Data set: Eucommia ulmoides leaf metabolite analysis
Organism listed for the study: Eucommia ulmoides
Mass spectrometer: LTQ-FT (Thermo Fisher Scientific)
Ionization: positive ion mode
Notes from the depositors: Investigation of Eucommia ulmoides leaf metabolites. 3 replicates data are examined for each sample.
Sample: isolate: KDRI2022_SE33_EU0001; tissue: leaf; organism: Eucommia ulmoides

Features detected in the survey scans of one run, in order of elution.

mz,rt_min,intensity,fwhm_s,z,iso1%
753.259,25.96,1.9e4,16,1,37
700.249,25.96,1.4e4,9,-,-
409.172,25.96,1.4e4,13,-,-
521.184,25.99,3.2e4,15,1,28
1019.338,25.99,1.9e4,12,-,-
280.597,25.99,1.8e4,15,-,-
1014.383,25.99,1.4e4,10,-,-
586.250,26.02,6.8e4,13,1,34
591.205,26.02,5.7e4,11,-,-
308.001,26.02,5.2e4,14,-,-
387.191,26.02,3.0e4,12,1,21
521.195,26.02,2.5e4,12,1,20
481.116,26.02,2.2e4,15,-,-
1171.272,26.02,2.1e4,23,1,60
481.126,26.02,1.9e4,15,-,-
387.197,26.02,1.7e4,12,-,-
380.022,26.02,1.6e4,91,-,-
476.161,26.02,1.6e4,15,-,-
623.165,26.02,1.5e4,13,-,-
389.160,26.02,1.3e4,13,-,-
563.210,26.06,5.8e4,11,1,25
558.255,26.06,5.7e4,11,1,26
311.995,26.06,1.5e4,13,-,-
623.198,26.06,1.3e4,15,-,-
405.173,26.08,1.6e4,14,-,-
1010.238,26.08,1.6e4,14,1,90
441.233,26.11,4.3e4,7,-,-
1119.734,26.11,2.2e4,10,-,-
609.295,26.11,2.1e4,8,-,-
592.209,26.11,1.8e4,13,-,-
236.184,26.11,1.7e4,31,-,-
771.196,26.11,1.6e4,10,-,-
806.273,26.17,3.7e4,13,1,39
811.228,26.17,2.6e4,11,-,-
1010.741,26.17,1.9e4,19,2,74
697.129,26.19,7.3e4,10,1,45
719.144,26.19,7.1e4,13,1,43
389.217,26.19,5.2e4,8,-,-
235.178,26.19,5.1e4,94,-,-
451.124,26.19,4.6e4,11,-,-
411.199,26.19,4.2e4,10,-,-
571.200,26.19,3.7e4,11,-,-
473.106,26.19,3.6e4,11,-,-
566.245,26.19,3.6e4,11,-,-
271.188,26.19,2.4e4,26,-,-
719.109,26.19,2.1e4,11,-,-
458.260,26.25,6.9e4,12,1,20
309.998,26.25,4.1e4,12,-,-
864.278,26.25,2.3e4,11,-,-
740.239,26.25,2.2e4,23,-,-
441.220,26.25,2.0e4,16,-,-
829.241,26.25,1.7e4,11,-,-
538.286,26.25,1.6e4,16,-,-
292.090,26.25,1.6e4,6,-,-
463.201,26.25,1.4e4,18,-,-
463.210,26.25,1.4e4,16,-,-
847.234,26.25,1.4e4,11,-,-
847.252,26.27,4.7e4,11,1,46
869.235,26.27,2.1e4,11,-,-
739.236,26.33,6.5e4,18,-,-
482.108,26.33,6.1e4,12,1,14
291.084,26.33,5.3e4,15,1,14
482.117,26.33,5.0e4,12,1,16
748.267,26.33,4.6e4,9,1,29
772.202,26.33,4.0e4,11,1,38
753.223,26.33,3.2e4,9,1,35
477.231,26.33,3.0e4,8,-,-
1021.320,26.33,2.5e4,6,-,-
472.276,26.33,2.4e4,9,-,-
379.039,26.33,2.2e4,20,-,-
757.246,26.33,1.8e4,26,-,-
739.199,26.33,1.4e4,16,-,-
561.161,26.33,1.3e4,8,-,-
291.080,26.35,6.1e4,9,1,12
598.192,26.35,5.1e4,11,-,-
455.249,26.35,4.4e4,8,-,-
503.191,26.35,2.1e4,6,-,-
581.166,26.35,1.7e4,11,-,-
241.062,26.35,1.4e4,9,-,-
455.100,26.37,1.6e4,11,-,-
432.150,26.37,1.4e4,6,-,-
700.282,26.40,5.8e4,13,1,48
705.237,26.43,5.9e4,13,1,47
380.032,26.45,3.6e4,7,-,-
469.131,26.45,2.6e4,6,1,31
705.204,26.45,2.2e4,13,1,27
439.108,26.45,1.3e4,10,-,-
700.250,26.45,1.3e4,10,-,-
707.218,26.47,1.5e4,7,-,-
434.166,26.50,7.4e4,9,1,25
432.150,26.50,3.0e4,9,-,-
439.108,26.50,1.8e4,6,-,-
550.171,26.50,1.5e4,25,-,-
434.153,26.50,1.4e4,9,-,-
415.150,26.52,4.2e4,20,-,-
311.995,26.52,1.8e4,27,-,-
308.001,26.54,4.8e4,48,-,-
713.266,26.54,2.8e4,11,-,-
455.248,26.54,2.7e4,7,-,-
730.280,26.54,1.9e4,15,1,36
427.218,26.58,4.1e4,11,1,19
730.257,26.58,3.1e4,11,1,28
735.212,26.58,2.8e4,11,1,28
377.042,26.58,2.7e4,13,-,-
396.623,26.58,2.1e4,11,-,-
563.210,26.58,2.1e4,11,-,-
444.231,26.58,1.7e4,10,-,-
449.186,26.58,1.6e4,10,-,-
389.160,26.58,1.5e4,13,-,-
449.194,26.58,1.5e4,10,-,-
735.235,26.61,1.9e4,11,1,50
271.188,26.64,2.1e4,27,-,-
236.184,26.64,1.5e4,32,-,-
884.242,26.64,1.5e4,23,-,-
889.197,26.68,4.1e4,23,1,64
434.096,26.68,1.7e4,23,-,-
456.252,26.75,2.3e4,15,-,-
477.231,26.79,6.6e4,13,1,19
455.244,26.79,3.1e4,11,-,-
455.235,26.79,3.0e4,11,1,20
436.181,26.79,2.2e4,8,-,-
433.607,26.79,2.1e4,25,2,68
477.215,26.79,1.4e4,11,-,-
472.275,26.82,4.1e4,15,1,29
441.137,26.82,2.5e4,11,-,-
439.158,26.82,1.6e4,6,-,-
434.202,26.82,1.4e4,11,-,-
307.079,26.86,3.9e4,9,-,-
433.594,26.86,2.5e4,23,2,29
433.603,26.86,1.4e4,25,2,52
352.074,26.90,3.4e4,8,-,-
586.213,26.90,2.3e4,12,-,-
253.071,26.90,2.2e4,14,-,-
302.117,26.90,2.2e4,14,-,-
591.168,26.90,2.1e4,10,-,-
556.239,26.90,1.8e4,18,-,-
561.194,26.90,1.5e4,18,-,-
1168.332,26.90,1.3e4,10,-,-
302.121,26.93,2.1e4,12,-,-
271.188,26.93,1.9e4,16,-,-
373.053,26.96,2.6e4,8,-,-
311.995,26.96,1.7e4,8,-,-
380.032,26.99,5.2e4,16,1,21
415.150,26.99,4.1e4,29,-,-
377.041,26.99,4.0e4,12,-,-
652.188,26.99,2.6e4,14,1,43
657.143,26.99,2.5e4,13,1,51
577.203,26.99,2.5e4,11,-,-
1172.304,26.99,2.3e4,21,1,81
1234.304,26.99,1.9e4,14,1,55
1177.260,26.99,1.7e4,21,1,52
799.157,26.99,1.7e4,12,-,-
331.173,26.99,1.6e4,9,-,-
617.629,26.99,1.4e4,30,2,79
352.066,26.99,1.4e4,18,-,-
613.140,27.03,3.1e4,11,-,-
435.220,27.03,1.6e4,16,-,-
959.347,27.03,1.6e4,18,-,-
723.118,27.07,2.9e4,12,1,37
351.063,27.10,7.4e4,20,-,-
351.068,27.10,4.9e4,20,-,-
554.317,27.10,4.8e4,8,1,37
718.162,27.10,4.4e4,14,1,31
308.001,27.10,3.7e4,7,1,26
373.053,27.10,3.4e4,8,-,-
377.042,27.10,3.1e4,8,-,-
559.273,27.12,4.8e4,10,1,20
435.220,27.14,2.3e4,13,1,22
673.120,27.14,1.8e4,9,-,-
308.001,27.16,5.1e4,74,1,19
401.159,27.16,2.8e4,10,-,-
434.202,27.16,2.0e4,9,1,29
311.995,27.16,1.5e4,23,-,-
439.158,27.16,1.5e4,9,-,-
419.170,27.19,6.6e4,12,1,21
464.177,27.19,4.3e4,10,1,22
760.266,27.19,3.8e4,12,1,38
469.132,27.19,2.7e4,10,1,22
598.250,27.19,2.0e4,12,-,-
382.629,27.19,1.5e4,10,-,-
380.152,27.19,1.4e4,10,-,-
323.056,27.22,7.1e4,20,1,10
760.289,27.22,5.9e4,10,1,31
765.244,27.22,5.7e4,10,1,27
765.220,27.22,4.7e4,12,1,31
380.032,27.22,4.3e4,15,-,-
743.277,27.22,3.3e4,12,-,-
627.156,27.22,1.9e4,9,-,-
382.619,27.22,1.5e4,9,-,-
380.141,27.22,1.4e4,10,-,-
323.057,27.29,5.0e4,13,1,31
377.042,27.29,3.7e4,15,-,-
561.194,27.29,3.0e4,15,-,-
752.313,27.29,2.6e4,15,-,-
717.276,27.29,1.5e4,15,1,37
318.101,27.31,3.1e4,9,-,-
556.239,27.31,2.7e4,7,-,-
271.188,27.31,2.6e4,55,-,-
323.049,27.31,2.0e4,18,1,19
323.053,27.31,1.5e4,18,-,-
